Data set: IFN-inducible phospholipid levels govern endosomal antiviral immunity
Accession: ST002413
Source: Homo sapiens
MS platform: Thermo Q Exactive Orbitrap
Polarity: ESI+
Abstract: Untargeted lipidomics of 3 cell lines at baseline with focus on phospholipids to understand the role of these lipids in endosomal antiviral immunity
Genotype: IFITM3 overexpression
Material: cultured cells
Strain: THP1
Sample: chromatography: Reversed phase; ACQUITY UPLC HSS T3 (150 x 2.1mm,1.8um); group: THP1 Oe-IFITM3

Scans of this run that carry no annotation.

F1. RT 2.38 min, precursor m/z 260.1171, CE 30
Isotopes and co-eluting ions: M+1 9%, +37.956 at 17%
98.9758 100%
116.9862 51%
134.9967 11%
158.0124 23%
158.9725 18%
160.0457 29%
164.9302 25%
175.9848 10%
176.9830 35%
177.0435 10%

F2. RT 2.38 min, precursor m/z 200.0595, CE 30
98.9758 75%
114.9830 47%
116.9724 34%
116.9860 42%
135.9565 25%
153.9670 26%
158.9725 41%
175.9851 59%
176.9830 100%
177.9802 36%

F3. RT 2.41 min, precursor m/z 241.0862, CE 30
98.9758 100%
116.9862 45%
134.9966 12%
140.0020 16%
142.0352 13%
158.0126 14%
158.9725 13%
160.0455 35%
175.9852 17%
176.9830 21%

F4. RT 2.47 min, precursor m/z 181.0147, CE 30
86.0971 9%
98.9758 100%
116.9732 8%
116.9862 48%
119.0193 11%
134.9966 13%
140.1043 8%
142.0351 23%
160.0455 30%
178.0561 8%

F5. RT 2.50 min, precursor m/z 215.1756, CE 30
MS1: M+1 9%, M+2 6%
98.9759 95%
114.0916 33%
116.9861 43%
134.9721 30%
158.0123 28%
175.9854 47%
176.9832 67%
193.9953 33%
194.9931 100%
215.1751 32%

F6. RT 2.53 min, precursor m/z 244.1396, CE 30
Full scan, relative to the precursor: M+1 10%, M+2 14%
98.9758 82%
101.0088 39%
116.9862 31%
119.0191 96%
142.0349 97%
144.0325 21%
160.0454 100%
161.0659 75%
163.0633 21%
179.0764 29%

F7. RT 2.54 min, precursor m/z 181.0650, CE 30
86.0972 10%
98.9758 100%
116.9730 10%
116.9861 52%
119.0192 14%
134.9965 16%
139.9877 7%
140.1047 9%
142.0349 29%
160.0455 28%

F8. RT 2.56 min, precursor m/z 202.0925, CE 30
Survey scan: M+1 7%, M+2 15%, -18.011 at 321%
98.9758 78%
114.9829 51%
116.9861 40%
119.0191 25%
135.9563 32%
153.9670 37%
158.9726 47%
160.0455 29%
176.9830 100%
177.9803 34%

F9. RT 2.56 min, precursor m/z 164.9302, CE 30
61.0292 14%
101.0092 18%
119.0192 46%
121.0167 11%
124.0243 16%
142.0349 100%
143.0359 18%
144.0326 15%
160.0453 23%
164.9300 28%

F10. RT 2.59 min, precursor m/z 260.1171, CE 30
98.9758 100%
116.9862 52%
134.9966 12%
158.0124 23%
158.9728 21%
160.0453 40%
164.9298 24%
176.0230 11%
176.9832 35%
177.0433 12%

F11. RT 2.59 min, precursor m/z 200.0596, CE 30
98.9759 84%
114.9829 42%
116.9725 33%
116.9860 43%
135.9565 32%
153.9670 29%
158.9724 45%
175.9852 56%
176.9830 100%
177.9802 30%

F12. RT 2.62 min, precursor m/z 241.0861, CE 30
98.9758 100%
116.9861 49%
134.9965 14%
140.0020 14%
142.0350 12%
158.0122 23%
158.9723 16%
160.0453 40%
175.9853 16%
176.9830 25%

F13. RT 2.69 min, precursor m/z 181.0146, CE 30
86.0972 12%
98.9758 100%
116.9732 10%
116.9862 47%
119.0191 15%
134.9966 14%
139.9878 7%
140.0016 6%
142.0350 24%
160.0455 28%

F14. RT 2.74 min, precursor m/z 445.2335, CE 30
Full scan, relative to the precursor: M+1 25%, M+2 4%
59.0613 100%
60.0646 2%
443.2326 3%

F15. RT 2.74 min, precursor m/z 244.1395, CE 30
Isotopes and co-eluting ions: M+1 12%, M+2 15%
98.9759 63%
101.0088 33%
116.9859 26%
119.0191 100%
137.0294 20%
142.0349 61%
160.0455 77%
161.0657 67%
178.0561 23%
179.0754 31%

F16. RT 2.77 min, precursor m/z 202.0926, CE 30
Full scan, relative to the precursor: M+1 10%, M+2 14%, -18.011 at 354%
98.9758 91%
114.9829 51%
116.9860 47%
119.0191 23%
135.9564 32%
153.9671 34%
158.9724 43%
160.0455 28%
176.9830 100%
177.9802 34%

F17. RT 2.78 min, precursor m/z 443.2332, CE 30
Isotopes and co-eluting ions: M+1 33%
59.0613 100%
88.0022 3%
89.9846 3%
92.0776 4%
105.9224 3%
440.1859 4%
443.2325 38%

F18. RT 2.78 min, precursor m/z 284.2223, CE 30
59.0613 47%
71.0861 69%
109.1010 65%
164.9297 75%
249.1838 100%
266.2110 69%

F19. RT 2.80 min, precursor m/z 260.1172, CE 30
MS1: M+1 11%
98.9758 100%
116.9862 48%
134.9966 14%
158.0122 25%
158.9724 23%
160.0455 31%
164.9305 21%
175.9854 11%
176.0235 15%
176.9830 38%

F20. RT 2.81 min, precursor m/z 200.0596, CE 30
98.9758 89%
114.9830 50%
116.9724 38%
116.9860 46%
135.9565 23%
153.9671 33%
158.9725 45%
175.9852 67%
176.9830 100%
177.9802 35%

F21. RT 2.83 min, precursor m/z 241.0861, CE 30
98.9758 100%
116.9862 38%
134.9966 14%
140.0022 13%
142.0351 10%
158.0126 18%
158.9722 13%
160.0456 33%
175.9851 15%
176.9829 18%

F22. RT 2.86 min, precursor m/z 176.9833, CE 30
92.0785 27%
98.9760 51%
114.9831 23%
116.9721 52%
116.9861 42%
118.0862 92%
118.1229 42%
119.0497 30%
138.9926 100%
153.9670 40%

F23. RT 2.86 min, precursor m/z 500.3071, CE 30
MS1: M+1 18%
151.9303 100%
272.2100 99%
299.2388 91%
490.0107 99%

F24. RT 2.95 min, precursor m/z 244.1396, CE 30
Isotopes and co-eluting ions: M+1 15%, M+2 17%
98.9758 78%
101.0088 34%
116.9862 33%
119.0192 100%
137.0294 19%
142.0351 79%
160.0454 97%
161.0659 77%
178.0563 24%
179.0764 31%

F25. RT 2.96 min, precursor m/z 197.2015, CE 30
98.9759 80%
114.9830 42%
116.9723 43%
116.9860 41%
135.9565 24%
153.9670 25%
157.9747 23%
158.9725 52%
175.9852 75%
176.9829 100%

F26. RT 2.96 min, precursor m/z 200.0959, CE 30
98.9758 85%
114.9830 43%
116.9724 35%
116.9860 39%
153.9670 30%
158.9724 42%
160.0453 23%
175.9852 61%
176.9830 100%
177.9801 28%

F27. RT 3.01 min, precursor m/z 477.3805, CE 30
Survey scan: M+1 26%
62.7438 7%
73.8327 9%
77.8363 7%
90.6341 7%
93.1638 7%
102.1281 100%
156.3622 8%
210.1337 7%
286.5677 8%
340.5871 8%

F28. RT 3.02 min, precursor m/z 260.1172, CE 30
98.9758 100%
116.9862 44%
134.9965 13%
158.0126 17%
158.9722 17%
160.0456 32%
164.9304 15%
175.9852 9%
176.0229 11%
176.9830 26%

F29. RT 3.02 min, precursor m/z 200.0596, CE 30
98.9758 84%
114.9829 47%
116.9725 36%
116.9861 50%
135.9565 26%
153.9673 31%
158.9724 45%
175.9854 62%
176.9831 100%
177.9800 28%

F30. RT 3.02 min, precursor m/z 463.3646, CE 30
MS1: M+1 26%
59.0612 18%
61.3481 9%
69.9405 10%
73.2526 9%
81.3954 9%
88.1127 100%
93.1974 11%
95.6907 11%

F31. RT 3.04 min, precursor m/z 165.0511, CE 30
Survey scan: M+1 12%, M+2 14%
61.0292 22%
62.9826 12%
101.0088 19%
119.0191 41%
124.0247 19%
142.0349 100%
143.0363 16%
144.0324 19%
160.0453 14%
162.1275 13%

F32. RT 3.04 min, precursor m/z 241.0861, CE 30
98.9758 100%
116.9862 45%
134.9965 13%
140.0021 13%
142.0349 12%
158.0127 22%
158.9727 14%
160.0455 35%
175.9854 17%
176.9829 21%

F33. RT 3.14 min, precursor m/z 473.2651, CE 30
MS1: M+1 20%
59.0612 100%
71.0311 18%
104.9467 22%
108.8653 21%
187.1014 20%
191.9167 26%
213.7682 21%
279.9046 24%
300.8745 24%

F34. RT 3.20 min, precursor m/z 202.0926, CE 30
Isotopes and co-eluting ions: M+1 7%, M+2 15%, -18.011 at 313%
98.9759 80%
114.9830 52%
116.9861 36%
119.0192 25%
135.9565 31%
153.9670 43%
158.9723 39%
160.0455 22%
176.9830 100%
177.9805 33%

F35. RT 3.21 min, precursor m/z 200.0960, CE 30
98.9758 88%
114.9830 50%
116.9724 40%
116.9861 47%
135.9564 26%
153.9671 30%
158.9724 43%
175.9852 61%
176.9830 100%
177.9803 34%

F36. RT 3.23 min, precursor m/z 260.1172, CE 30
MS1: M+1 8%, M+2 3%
98.9758 100%
116.9863 48%
134.9963 15%
158.0124 23%
158.9725 18%
160.0455 36%
164.9302 16%
175.9855 9%
176.0231 11%
176.9831 31%

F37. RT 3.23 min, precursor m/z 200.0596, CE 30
98.9758 94%
114.9830 46%
116.9724 36%
116.9861 46%
135.9565 26%
153.9672 31%
158.9725 49%
175.9852 63%
176.9830 100%
177.9803 32%

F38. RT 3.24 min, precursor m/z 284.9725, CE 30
59.0610 52%
62.9047 40%
83.0860 45%
95.0865 44%
97.1014 54%
104.9929 43%
164.9304 63%
189.7831 41%
249.1844 100%
276.7835 52%

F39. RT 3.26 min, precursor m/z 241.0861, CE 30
98.9758 100%
116.9862 52%
134.9965 15%
140.0016 12%
142.0348 13%
158.0126 20%
158.9722 16%
160.0455 34%
175.9848 16%
176.9830 20%

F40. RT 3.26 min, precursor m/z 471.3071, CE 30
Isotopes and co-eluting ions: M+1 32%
59.0612 100%
61.9218 19%
102.0919 56%
331.8072 23%

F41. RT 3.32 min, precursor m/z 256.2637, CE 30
98.9759 100%
116.9864 24%
157.9753 20%
158.0125 61%
175.9852 72%
176.0228 95%
176.9823 27%
193.9961 22%
194.9931 49%
256.2632 56%

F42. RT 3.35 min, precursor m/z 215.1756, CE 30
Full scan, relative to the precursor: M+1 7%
98.9758 100%
114.0915 43%
116.9719 37%
116.9861 61%
155.1178 48%
175.9855 77%
176.0233 31%
176.9824 64%
194.9938 90%
215.1756 68%

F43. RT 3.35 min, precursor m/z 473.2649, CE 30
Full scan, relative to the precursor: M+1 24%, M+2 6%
56.7988 18%
57.4769 17%
59.0613 100%
63.6858 17%
73.3387 17%
78.4068 20%
92.0767 30%
94.3626 21%
200.9748 18%
300.5560 20%

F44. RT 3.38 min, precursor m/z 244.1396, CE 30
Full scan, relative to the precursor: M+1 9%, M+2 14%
98.9758 87%
101.0087 48%
116.9865 41%
119.0192 100%
137.0292 23%
142.0348 80%
158.0121 21%
160.0455 90%
161.0657 76%
179.0765 33%

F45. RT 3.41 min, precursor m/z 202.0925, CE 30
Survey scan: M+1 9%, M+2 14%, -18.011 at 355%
98.9758 89%
114.9830 45%
116.9861 37%
119.0191 24%
135.9566 30%
153.9669 34%
158.9725 43%
175.9853 25%
176.9830 100%
177.9802 32%

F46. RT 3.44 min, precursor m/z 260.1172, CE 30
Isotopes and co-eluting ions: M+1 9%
98.9759 100%
116.9862 53%
134.9964 15%
140.0016 10%
158.0124 19%
158.9723 18%
160.0455 27%
176.0227 11%
176.9829 29%
177.0434 9%

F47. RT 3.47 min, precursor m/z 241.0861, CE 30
98.9759 100%
116.9862 43%
134.9967 15%
140.0022 13%
142.0350 12%
158.0126 20%
158.9720 13%
160.0454 32%
175.9852 16%
176.9831 21%

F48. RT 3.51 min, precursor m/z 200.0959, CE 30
98.9759 90%
114.9830 48%
116.9724 36%
116.9861 46%
135.9566 27%
153.9669 32%
158.9725 40%
175.9852 61%
176.9830 100%
177.9803 33%

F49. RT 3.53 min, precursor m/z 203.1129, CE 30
98.9759 95%
114.9833 45%
116.9860 44%
118.9677 66%
119.0190 66%
135.9566 34%
142.0349 85%
160.0455 84%
176.9830 89%
177.9804 100%

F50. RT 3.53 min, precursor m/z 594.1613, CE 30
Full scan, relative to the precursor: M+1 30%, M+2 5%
112.8958 40%
149.0234 70%
419.0659 54%
509.7355 55%
577.1332 100%

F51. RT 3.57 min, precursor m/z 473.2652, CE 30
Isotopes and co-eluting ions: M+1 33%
50.7148 12%
50.9745 11%
59.0612 100%
60.0746 12%
77.4412 13%
121.7982 13%

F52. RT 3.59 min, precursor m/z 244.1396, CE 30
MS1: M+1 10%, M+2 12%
98.9758 71%
101.0086 36%
116.9861 36%
119.0192 100%
121.0166 20%
137.0294 21%
142.0350 70%
160.0457 79%
161.0657 71%
179.0757 35%

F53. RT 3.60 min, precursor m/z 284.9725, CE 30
59.0613 64%
95.0857 63%
97.1020 64%
104.9928 57%
164.9297 100%
249.1850 68%

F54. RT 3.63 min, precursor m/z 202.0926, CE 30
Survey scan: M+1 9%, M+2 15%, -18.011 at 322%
98.9758 97%
114.9830 48%
116.9860 49%
119.0194 25%
135.9564 31%
153.9669 34%
158.9724 48%
160.0454 24%
176.9830 100%
177.9801 34%

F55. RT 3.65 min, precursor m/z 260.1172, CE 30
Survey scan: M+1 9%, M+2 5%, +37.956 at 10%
98.9759 100%
116.9863 43%
134.9965 13%
158.0126 19%
158.9725 17%
160.0456 25%
175.9850 9%
176.0231 8%
176.9832 23%
177.0434 12%

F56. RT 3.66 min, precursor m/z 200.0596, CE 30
98.9758 79%
114.9830 43%
116.9723 31%
116.9860 40%
135.9566 25%
153.9672 32%
158.9724 42%
175.9852 59%
176.9830 100%
177.9803 33%

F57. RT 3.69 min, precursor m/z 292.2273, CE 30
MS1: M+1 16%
50.5766 12%
51.8208 11%
81.6658 13%
96.4767 15%
124.0398 30%
163.2551 17%
292.2261 100%

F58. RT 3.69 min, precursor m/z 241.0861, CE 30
98.9758 100%
116.9862 44%
134.9966 16%
140.0018 13%
142.0349 12%
158.0125 19%
158.9722 10%
160.0455 30%
175.9852 16%
176.9830 25%

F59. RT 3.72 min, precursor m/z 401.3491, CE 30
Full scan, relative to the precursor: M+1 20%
59.0613 3%
92.0781 5%
152.8835 4%
171.1380 4%
189.0637 3%
240.2322 100%
240.2568 6%
241.2356 13%
343.2946 5%

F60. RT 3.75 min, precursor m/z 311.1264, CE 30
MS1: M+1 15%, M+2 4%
70.8967 19%
75.9942 17%
78.8892 25%
92.0790 31%
107.0123 17%
119.0850 18%
142.9387 100%
149.9628 19%
292.7495 19%
311.1250 47%

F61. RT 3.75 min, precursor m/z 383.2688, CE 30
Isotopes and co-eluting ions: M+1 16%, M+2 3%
59.0613 100%
60.0646 2%

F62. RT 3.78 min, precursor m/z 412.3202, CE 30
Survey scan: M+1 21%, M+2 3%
59.0613 100%
60.0646 2%
88.1127 81%
89.1160 3%
119.0857 3%

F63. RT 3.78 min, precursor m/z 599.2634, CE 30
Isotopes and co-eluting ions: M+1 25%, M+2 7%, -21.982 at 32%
142.9384 45%
311.1263 100%
312.1298 16%
313.1222 9%
547.9601 8%
552.3768 8%

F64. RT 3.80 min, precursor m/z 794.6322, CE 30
131.0204 78%
131.1269 65%
131.8879 79%
195.0523 100%
225.9081 88%
263.9852 85%
329.8567 86%
335.9218 80%
341.7052 91%
345.3586 82%

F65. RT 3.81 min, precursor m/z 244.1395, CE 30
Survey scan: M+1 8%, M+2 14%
98.9758 83%
101.0087 37%
116.9862 53%
119.0193 100%
142.0350 91%
160.0454 91%
161.0658 90%
162.0427 21%
163.0633 21%
179.0762 44%

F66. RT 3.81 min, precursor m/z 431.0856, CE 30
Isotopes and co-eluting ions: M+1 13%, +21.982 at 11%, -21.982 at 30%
59.0611 27%
92.0775 28%
101.8743 24%
108.0313 24%
142.9481 100%
188.0438 32%
188.1761 23%
213.1732 23%
309.7321 33%
311.1263 40%

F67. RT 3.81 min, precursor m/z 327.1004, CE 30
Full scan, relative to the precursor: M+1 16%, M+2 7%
92.0747 93%
113.8518 74%
187.0270 79%
306.8784 100%

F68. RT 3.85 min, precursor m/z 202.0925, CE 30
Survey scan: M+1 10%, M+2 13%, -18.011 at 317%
98.9758 91%
114.9830 51%
116.9861 44%
135.9565 31%
153.9671 38%
158.9724 41%
160.0453 24%
175.9851 28%
176.9830 100%
177.9801 40%

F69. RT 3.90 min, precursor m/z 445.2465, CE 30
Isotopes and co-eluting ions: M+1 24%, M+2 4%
54.1414 4%
59.0613 100%
62.6850 4%
75.7661 4%
77.3063 3%
77.6123 3%
84.1225 4%
91.4821 4%
92.0802 5%
290.4072 5%

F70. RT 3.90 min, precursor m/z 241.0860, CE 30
98.9758 100%
116.9862 44%
134.9965 15%
140.0018 15%
142.0347 13%
158.0124 16%
158.9724 15%
160.0456 32%
175.9856 15%
176.9833 19%

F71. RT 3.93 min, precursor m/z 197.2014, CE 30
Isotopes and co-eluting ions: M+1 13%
98.9758 81%
114.9830 44%
116.9723 35%
116.9861 42%
135.9566 21%
153.9671 24%
157.9747 22%
158.9724 40%
175.9852 73%
176.9829 100%

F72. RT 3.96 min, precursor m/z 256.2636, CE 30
98.9760 100%
116.9862 56%
158.0124 67%
175.9854 84%
176.0232 65%
176.9828 26%
190.9399 22%
193.9958 24%
194.9940 30%
256.2627 65%

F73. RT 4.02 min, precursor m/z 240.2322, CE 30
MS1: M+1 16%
98.9758 100%
116.9861 50%
134.9960 12%
140.0020 15%
158.0124 20%
158.9723 16%
160.0456 20%
175.9850 15%
176.9827 22%
240.2319 31%

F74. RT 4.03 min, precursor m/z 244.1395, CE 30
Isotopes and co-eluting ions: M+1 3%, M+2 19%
98.9758 80%
101.0087 34%
116.9862 44%
119.0191 100%
120.0202 20%
137.0295 26%
142.0352 75%
160.0455 72%
161.0658 100%
179.0762 43%

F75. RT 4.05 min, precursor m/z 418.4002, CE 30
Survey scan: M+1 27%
57.0707 11%
171.1378 47%
240.2316 100%
241.2350 18%
277.9414 10%
301.2861 38%
308.2811 9%
415.1537 10%

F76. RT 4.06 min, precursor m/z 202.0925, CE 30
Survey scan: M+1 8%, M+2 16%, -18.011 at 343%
98.9758 82%
114.9829 47%
116.9861 40%
118.9677 22%
135.9565 34%
153.9668 30%
158.9723 47%
175.9849 22%
176.9830 100%
177.9800 30%

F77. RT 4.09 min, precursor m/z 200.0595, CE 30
98.9758 91%
114.9829 52%
116.9724 36%
116.9860 44%
135.9565 30%
153.9670 29%
158.9725 48%
175.9852 58%
176.9828 100%
177.9803 32%

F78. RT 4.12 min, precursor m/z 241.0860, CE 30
98.9758 100%
116.9862 50%
134.9966 14%
140.0019 13%
142.0347 10%
158.0122 14%
158.9726 16%
160.0454 28%
175.9853 18%
176.9832 18%

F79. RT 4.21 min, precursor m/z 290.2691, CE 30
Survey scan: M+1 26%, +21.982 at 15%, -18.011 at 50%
59.0612 27%
92.0761 46%
242.2467 52%
290.2681 100%

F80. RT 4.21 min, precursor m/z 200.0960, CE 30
98.9758 89%
114.9829 44%
116.9724 37%
116.9860 42%
135.9563 25%
153.9671 32%
158.9724 42%
175.9852 60%
176.9830 100%
177.9802 26%

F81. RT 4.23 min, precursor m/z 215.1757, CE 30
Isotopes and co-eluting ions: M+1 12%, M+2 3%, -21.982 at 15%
98.9759 99%
114.0917 57%
116.9723 35%
116.9863 36%
155.1179 47%
175.9848 62%
176.9828 61%
193.9965 36%
194.9930 100%
215.1762 84%

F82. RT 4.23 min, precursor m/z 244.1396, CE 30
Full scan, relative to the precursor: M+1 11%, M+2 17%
98.9757 74%
101.0091 33%
116.9860 34%
119.0192 100%
137.0293 17%
142.0349 53%
160.0456 63%
161.0659 69%
178.0561 14%
179.0763 28%

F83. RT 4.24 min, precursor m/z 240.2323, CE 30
98.9758 100%
116.9862 42%
134.9963 14%
140.0019 14%
158.0124 16%
158.9722 11%
160.0457 21%
175.9857 16%
176.9830 22%
240.2316 8%

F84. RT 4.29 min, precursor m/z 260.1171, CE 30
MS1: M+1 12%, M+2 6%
98.9758 100%
116.9862 44%
134.9964 12%
140.0017 11%
158.0126 18%
158.9729 16%
160.0454 30%
175.9845 9%
176.0224 10%
176.9829 30%

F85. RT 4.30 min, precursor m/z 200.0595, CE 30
98.9759 94%
114.9829 46%
116.9725 35%
116.9860 45%
135.9565 28%
153.9671 30%
158.9725 46%
175.9852 57%
176.9831 100%
177.9805 26%

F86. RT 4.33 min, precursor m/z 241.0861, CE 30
98.9759 100%
116.9862 46%
134.9967 13%
140.0020 14%
142.0349 11%
158.0125 17%
158.9727 10%
160.0454 28%
175.9851 18%
176.9831 21%

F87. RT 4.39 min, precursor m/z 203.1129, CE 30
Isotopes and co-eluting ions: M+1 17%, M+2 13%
57.0708 39%
98.9759 49%
116.9856 27%
118.9677 36%
119.0193 33%
142.0345 25%
149.0235 100%
160.0454 32%
176.9830 44%
177.9800 45%

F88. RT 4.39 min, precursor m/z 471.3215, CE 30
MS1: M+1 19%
59.0613 100%
89.0603 41%
125.8901 13%
189.9073 12%
209.8108 13%
419.9356 13%

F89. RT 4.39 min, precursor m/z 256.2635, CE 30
92.0776 30%
98.9759 71%
116.9864 40%
157.9743 34%
158.0124 60%
175.9851 90%
176.0230 100%
176.9831 56%
194.9940 48%
256.2630 59%

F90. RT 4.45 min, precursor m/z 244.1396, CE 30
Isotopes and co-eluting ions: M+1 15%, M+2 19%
98.9758 75%
101.0090 40%
116.9865 21%
119.0192 100%
137.0295 23%
142.0349 77%
160.0457 59%
161.0659 71%
177.9803 20%
179.0761 34%

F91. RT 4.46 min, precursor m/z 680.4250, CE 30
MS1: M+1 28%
57.0708 44%
57.9747 47%
63.0480 43%
79.9286 44%
89.0603 100%
106.9951 51%
133.0860 90%
499.9576 68%

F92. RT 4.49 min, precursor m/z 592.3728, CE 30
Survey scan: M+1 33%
89.0603 100%
122.8718 33%
140.9248 27%
165.1833 33%
199.7771 37%
261.7379 28%
568.7620 33%

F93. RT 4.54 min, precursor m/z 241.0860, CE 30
98.9758 100%
116.9862 43%
134.9963 16%
140.0020 15%
142.0350 11%
158.0124 24%
158.9725 15%
160.0455 29%
175.9852 16%
176.9828 20%

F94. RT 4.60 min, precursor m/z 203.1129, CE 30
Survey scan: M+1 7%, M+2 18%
57.0708 33%
98.9758 51%
114.9828 22%
118.9676 26%
119.0192 36%
142.0352 24%
149.0235 100%
160.0457 32%
176.9832 41%
177.9803 40%

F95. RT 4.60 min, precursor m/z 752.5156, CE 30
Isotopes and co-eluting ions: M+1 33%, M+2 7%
62.2354 36%
65.3386 35%
78.4107 34%
79.1356 33%
81.8894 34%
89.0604 100%
113.6273 42%
120.3825 40%
163.4487 41%
667.9288 52%

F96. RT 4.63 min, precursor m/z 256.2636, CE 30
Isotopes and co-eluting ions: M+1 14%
95.0857 21%
98.9758 100%
157.9748 24%
158.0124 72%
175.9852 78%
176.0228 88%
176.9828 34%
193.9946 21%
194.9934 30%
256.2626 64%

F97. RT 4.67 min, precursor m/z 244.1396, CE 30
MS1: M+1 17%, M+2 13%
98.9759 59%
101.0088 32%
116.9862 41%
119.0192 100%
121.0167 21%
137.0296 19%
142.0353 69%
160.0454 83%
161.0660 85%
179.0762 35%

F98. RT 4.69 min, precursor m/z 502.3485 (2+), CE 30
89.0603 100%
92.0772 73%
102.1281 81%
209.2265 56%
253.7639 52%
374.6930 52%
598.1704 52%
879.1351 64%
889.1915 69%
944.3270 54%

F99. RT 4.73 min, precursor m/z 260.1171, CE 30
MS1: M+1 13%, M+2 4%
98.9758 100%
116.9862 43%
134.9966 14%
158.0124 16%
158.9723 17%
160.0458 20%
175.9851 8%
176.0226 9%
176.9832 22%
177.0433 10%

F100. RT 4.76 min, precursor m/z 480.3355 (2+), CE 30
71.0862 40%
89.0608 40%
92.0777 72%
118.3524 40%
136.9405 100%
209.0171 39%
219.6755 43%
285.8609 44%
300.0262 43%
616.6012 42%

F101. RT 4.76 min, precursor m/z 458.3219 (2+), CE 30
80.5332 41%
89.0602 100%
113.7187 53%
174.6719 44%
184.3829 57%
447.8631 55%
872.9423 54%

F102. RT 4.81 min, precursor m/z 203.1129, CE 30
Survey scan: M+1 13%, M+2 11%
57.0708 42%
98.9759 31%
116.9860 17%
118.9674 20%
119.0190 15%
142.0351 14%
149.0234 100%
160.0453 17%
176.9832 22%
177.9798 24%

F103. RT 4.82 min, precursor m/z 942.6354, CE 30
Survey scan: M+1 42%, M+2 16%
74.0445 56%
89.0605 87%
151.9483 75%
479.3978 78%
490.4436 100%

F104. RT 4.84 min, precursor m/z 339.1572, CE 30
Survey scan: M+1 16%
57.0705 56%
59.0614 68%
80.9487 51%
92.0780 100%

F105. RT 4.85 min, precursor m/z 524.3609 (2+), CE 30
89.0604 100%
92.0750 53%
111.5845 53%
133.0863 73%
143.2995 47%
182.1276 47%
761.7445 57%

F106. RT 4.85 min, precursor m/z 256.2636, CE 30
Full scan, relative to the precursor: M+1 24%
92.0762 55%
98.9759 94%
109.1009 25%
116.9861 32%
157.9746 28%
158.0128 69%
175.9854 72%
176.0230 100%
194.9930 74%
256.2625 54%

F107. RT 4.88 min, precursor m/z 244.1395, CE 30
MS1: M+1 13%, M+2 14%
98.9758 68%
101.0089 43%
104.9928 20%
116.9862 41%
119.0194 100%
137.0298 25%
142.0350 64%
160.0456 67%
161.0657 60%
179.0763 33%

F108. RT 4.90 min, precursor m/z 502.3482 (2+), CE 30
89.0602 65%
92.0792 41%
126.5850 39%
126.7043 40%
133.0860 100%
141.8487 41%
205.8671 42%
223.8483 43%
443.0731 50%
992.2145 44%

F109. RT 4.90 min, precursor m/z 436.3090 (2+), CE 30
71.3287 83%
74.4829 83%
81.5172 84%
89.0602 85%
123.6784 100%
155.0301 83%
208.4462 88%
235.4884 93%
701.3682 99%
816.4443 91%

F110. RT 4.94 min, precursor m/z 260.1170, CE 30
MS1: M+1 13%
98.9759 100%
116.9862 45%
132.1384 16%
134.9966 10%
140.0017 9%
158.0127 20%
158.9730 16%
160.0452 23%
176.9833 29%
177.0435 9%

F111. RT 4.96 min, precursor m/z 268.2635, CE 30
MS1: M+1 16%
57.0708 3%
83.0865 6%
92.0768 6%
95.0864 6%
98.9847 100%
104.9926 20%
109.1018 5%
161.1112 4%
268.2634 39%

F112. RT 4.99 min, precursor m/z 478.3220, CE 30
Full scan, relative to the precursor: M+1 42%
71.0864 9%
89.0604 15%
115.8488 6%
115.8848 5%
133.0858 6%
136.9401 6%
280.9589 6%
289.6944 6%
357.1624 6%
478.3216 100%

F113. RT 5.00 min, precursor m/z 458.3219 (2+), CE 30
74.0909 51%
77.4336 51%
88.1129 61%
89.0603 100%
133.0862 69%
194.7578 62%
245.0431 67%
262.2575 52%

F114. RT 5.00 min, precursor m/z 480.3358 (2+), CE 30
89.0605 6%
92.0764 10%
102.1280 5%
136.9400 5%
478.3216 100%
482.0528 6%
523.7627 6%
876.2846 6%
898.3325 6%
913.9913 5%

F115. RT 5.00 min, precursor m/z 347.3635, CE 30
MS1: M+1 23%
59.0613 26%
104.9928 16%
118.1230 100%
120.9205 16%
132.0747 12%
163.9729 13%
230.2478 60%
231.2510 17%
276.6910 18%

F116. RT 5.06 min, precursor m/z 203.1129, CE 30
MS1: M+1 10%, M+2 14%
57.0708 34%
98.9759 25%
114.9830 13%
116.9861 11%
118.9675 15%
119.0191 15%
142.0355 12%
149.0234 100%
176.9834 21%
177.9804 16%

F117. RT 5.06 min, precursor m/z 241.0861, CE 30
98.9759 100%
103.0756 11%
116.9863 49%
134.9962 18%
140.0017 16%
158.0129 14%
158.9726 11%
160.0454 26%
175.9850 17%
176.9830 16%

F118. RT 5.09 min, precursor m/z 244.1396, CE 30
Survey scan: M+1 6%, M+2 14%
98.9758 87%
101.0090 34%
116.9863 34%
119.0192 100%
137.0294 18%
142.0351 72%
160.0454 38%
161.0422 18%
161.0657 89%
179.0758 42%
